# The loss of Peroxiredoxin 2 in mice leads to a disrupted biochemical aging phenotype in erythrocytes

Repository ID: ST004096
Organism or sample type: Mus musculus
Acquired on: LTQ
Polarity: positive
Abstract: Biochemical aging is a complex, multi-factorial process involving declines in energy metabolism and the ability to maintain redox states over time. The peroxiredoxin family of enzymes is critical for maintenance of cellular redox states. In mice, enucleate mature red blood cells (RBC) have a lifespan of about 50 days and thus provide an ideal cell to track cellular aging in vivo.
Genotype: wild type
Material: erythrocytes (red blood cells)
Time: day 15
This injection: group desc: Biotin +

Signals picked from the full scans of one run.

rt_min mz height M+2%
4.03 427.2 1.1e4 -
4.05 359.1 2.0e4 -
4.05 361.1 1.2e4 -
4.05 546.9 1.0e4 -
4.05 360.1 9.1e3 -
4.05 562.2 1.9e4 -
4.05 562.9 1.4e4 -
4.06 114.2 4.6e4 -
4.06 337.0 1.0e4 -
4.06 122.2 8.9e3 -
4.07 650.2 1.3e4 -
4.07 420.1 1.2e4 -
4.07 371.1 7.8e3 -
4.07 411.0 4.2e4 -
4.07 254.1 3.9e4 -
4.07 268.1 1.9e4 -
4.07 266.2 8.5e3 -
4.08 394.4 5.6e4 -
4.08 577.3 2.3e4 -
4.08 104.2 1.7e4 -
4.08 413.3 9.8e3 -
4.08 336.3 9.7e3 -
4.08 570.2 9.1e3 -
4.08 633.3 8.2e3 -
4.08 113.2 7.9e3 -
4.09 411.9 3.5e4 -
4.09 584.4 2.0e4 -
4.10 356.1 3.8e4 -
4.10 357.2 1.6e4 -
4.10 405.6 1.0e4 -
4.10 345.2 9.6e3 -
4.10 358.2 8.9e3 -
4.11 155.1 3.2e4 -
4.11 811.3 1.7e4 -
4.12 599.4 1.8e4 -
4.12 606.4 1.7e4 -
4.12 328.1 1.2e4 -
4.12 414.2 1.1e4 -
4.14 270.1 2.7e4 -
4.14 287.0 1.4e4 -
